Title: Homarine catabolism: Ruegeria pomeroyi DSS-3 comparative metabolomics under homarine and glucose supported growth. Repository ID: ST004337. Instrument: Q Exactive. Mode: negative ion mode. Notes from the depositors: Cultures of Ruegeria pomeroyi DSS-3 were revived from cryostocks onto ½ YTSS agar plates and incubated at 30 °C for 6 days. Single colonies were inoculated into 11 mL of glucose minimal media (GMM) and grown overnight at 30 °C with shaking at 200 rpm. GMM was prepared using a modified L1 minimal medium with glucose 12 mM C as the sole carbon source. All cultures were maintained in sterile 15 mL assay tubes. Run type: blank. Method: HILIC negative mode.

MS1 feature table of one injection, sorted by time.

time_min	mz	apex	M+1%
1.91	228.0696	4.8e4	-
1.91	474.2857	4.2e4	-
1.91	187.0970	3.6e4	-
1.91	294.1792	3.4e4	-
1.93	199.0065	2.3e5	-
1.93	61.0168	9.6e4	-
1.93	129.0546	7.7e4	-
1.93	67.0289	7.2e4	-
1.93	199.0971	6.7e4	-
1.93	184.0620	3.4e4	-
1.95	224.9846	3.3e5	-
1.95	183.1019	2.0e5	-
1.95	137.0234	5.5e4	-
1.95	241.2169	3.6e4	-
1.96	154.0864	1.1e5	-
1.96	305.1242	1.0e5	-
1.96	90.0086	8.0e4	-
1.96	165.0187	4.2e4	-
1.98	180.0329	2.4e5	-
1.98	163.0392	2.2e5	-
1.98	169.0862	3.6e4	-
1.98	215.0920	3.5e4	-
1.99	148.0696	1.3e5	-
1.99	183.0816	6.4e4	-
1.99	165.0774	5.5e4	-
1.99	95.9749	5.0e4	-
1.99	179.0341	4.7e4	-
1.99	164.0344	4.1e4	-
1.99	269.2485	3.4e4	-
2.01	138.0186	2.7e5	-
2.01	171.0114	1.7e5	-
2.01	292.1919	7.8e4	-
2.01	159.1018	5.6e4	-
2.01	161.0822	4.2e4	-
2.01	226.9262	4.1e4	-
2.01	100.0028	3.6e4	-
2.02	157.0862	1.2e5	-
2.04	169.0659	1.2e5	-
2.04	146.0238	9.1e4	-
2.04	373.0809	5.7e4	-
2.04	195.9053	5.3e4	-
2.04	125.0758	4.2e4	-
2.06	131.0703	1.3e5	-
2.07	214.1444	7.3e4	-
2.07	150.0490	5.0e4	-
2.09	217.0715	3.9e4	-
2.10	120.0555	1.9e5	-
2.10	61.0254	4.0e4	-
2.10	151.0391	3.8e4	-
2.10	89.0132	3.5e4	-
2.12	135.0441	1.3e5	-
2.12	363.1296	9.7e4	-
2.12	245.1029	5.9e4	-
2.12	198.0040	3.6e4	-
2.13	173.1175	6.4e4	-
2.13	297.0283	5.3e4	-
2.13	76.0109	5.1e4	-
2.13	99.9246	4.1e4	-
2.13	226.9210	3.9e4	-
2.15	169.0862	8.1e4	-
2.15	164.0201	7.5e4	-
2.15	351.1297	6.8e4	-
2.16	193.1074	6.6e4	-
2.16	61.0167	6.1e4	-
2.16	183.1018	4.0e4	-
2.18	169.0078	3.3e5	-
2.18	151.0915	5.1e4	-
2.20	185.0813	1.4e5	-
2.20	149.0000	1.3e5	-
2.20	115.0389	7.1e4	-
2.20	164.8990	6.1e4	-
2.20	261.1344	5.1e4	-
2.20	339.1996	3.5e4	-
2.21	207.1022	1.4e5	-
2.21	166.0803	1.2e5	-
2.21	139.0915	9.6e4	-
2.21	162.9020	8.9e4	-
2.21	61.0029	7.6e4	-
2.21	71.0126	5.2e4	-
2.21	127.0389	4.3e4	-
2.21	148.0250	3.7e4	-
2.23	203.0556	3.0e5	-
2.23	265.1292	2.1e5	-
2.23	137.0758	2.1e5	-
2.23	150.0009	1.8e5	-
2.23	136.0695	1.6e5	-
2.23	109.0095	1.6e5	-
2.23	159.1018	1.6e5	-
2.23	143.0704	1.5e5	-
2.23	187.0608	1.0e5	-
2.23	201.0764	9.7e4	-
2.23	189.0766	9.4e4	-
2.23	286.0712	9.2e4	-
2.23	199.0607	9.2e4	-
2.23	177.0185	7.2e4	-
2.23	179.0341	6.7e4	-
2.23	259.0822	6.3e4	-
2.23	227.0560	5.7e4	-
2.23	197.0816	4.8e4	-
2.23	241.0720	4.8e4	-
2.23	206.1625	4.3e4	-
2.23	203.0927	4.1e4	-
2.23	208.1100	3.9e4	-
2.24	121.0284	3.5e5	-
2.24	215.0995	2.5e5	-
2.24	121.0753	2.0e5	-
2.24	245.0665	1.7e5	-
2.24	312.1705	1.3e5	-
2.24	129.0546	1.0e5	-
2.24	143.0340	1.0e5	-
2.24	173.0452	9.0e4	-
2.24	117.0545	8.7e4	-
2.24	431.2073	7.6e4	-
2.24	313.1757	7.0e4	-
2.24	186.1128	6.8e4	-
2.24	187.0969	4.5e4	-
2.24	185.0451	4.1e4	-
2.26	170.0815	3.8e4	-
2.26	61.0268	3.8e4	-
2.27	100.9449	1.8e5	-
2.29	169.0974	8.1e4	-
2.29	123.9009	6.3e4	-
2.31	61.1154	1.6e5	-
2.31	78.9177	4.5e4	-
2.31	108.9952	4.2e4	-
2.31	226.9171	4.0e4	-
2.31	228.0695	3.5e4	-
2.32	76.9868	5.8e4	-
2.34	215.0558	5.0e4	-
2.37	233.0664	2.8e5	-
2.37	87.0439	2.5e5	-
2.37	102.0549	1.1e5	-
2.37	221.0806	5.9e4	-
2.37	122.9664	4.7e4	-
2.38	61.0167	6.9e4	-
2.38	272.8832	6.3e4	-
2.40	111.0552	1.6e5	-
2.40	61.0013	1.3e5	-
2.40	114.0185	1.2e5	-
2.40	140.0094	6.0e4	-
2.40	150.0299	5.3e4	-
2.40	206.0464	4.5e4	-
2.40	184.0619	4.4e4	-
2.40	108.0384	3.7e4	-
2.41	68.0130	3.5e5	-
2.41	136.0506	2.8e5	-
2.41	122.0348	2.5e5	-
2.41	163.0617	2.4e5	-
2.41	95.0238	2.2e5	-
2.41	148.0506	2.1e5	-
2.41	124.0505	1.8e5	-
2.41	107.0239	1.5e5	-
2.41	108.0191	1.4e5	-
2.41	125.0345	1.3e5	-
2.41	84.0191	1.3e5	-
2.41	135.0666	1.3e5	-
2.41	96.0555	1.1e5	-
2.41	111.0188	1.1e5	-
2.41	149.0459	9.9e4	-
2.41	72.9918	9.6e4	-
2.41	177.0773	9.5e4	-
2.41	140.0455	9.5e4	-
2.41	113.0345	9.4e4	-
2.41	127.0502	9.2e4	-
2.41	152.0456	8.6e4	-
2.41	161.0459	7.9e4	-
2.41	139.0503	6.7e4	-
2.41	98.0348	6.2e4	-
2.41	123.0189	5.4e4	-
2.41	110.0236	5.4e4	-
2.41	160.0620	5.0e4	-
2.41	164.0457	4.9e4	-
2.41	164.0821	4.9e4	-
2.41	216.0886	4.7e4	-
2.41	87.0188	4.6e4	-
2.41	115.0501	4.2e4	-
2.41	104.0242	3.8e4	-
2.43	119.0603	5.2e4	-
2.43	226.9134	4.1e4	-
2.43	132.0192	4.1e4	-
2.43	116.0342	4.1e4	-
2.43	157.0110	4.0e4	-
2.45	194.9053	3.2e5	-
2.45	95.9789	3.1e5	-
2.48	78.9177	3.4e4	-
2.49	61.0359	8.9e4	-
2.49	152.9854	5.5e4	-
2.49	146.0238	3.7e4	-
2.51	173.0458	6.7e4	-
2.51	200.0936	5.8e4	-
2.51	89.0133	5.3e4	-
2.51	80.9156	4.0e4	-
2.52	107.0370	4.5e4	-
2.52	146.9650	4.4e4	-
2.57	155.9460	3.5e4	-
2.60	112.0392	3.8e4	-
2.60	126.9861	3.8e4	-
2.60	85.9984	3.6e4	-
2.60	313.9311	3.5e4	-
2.62	96.9589	2.8e5	-
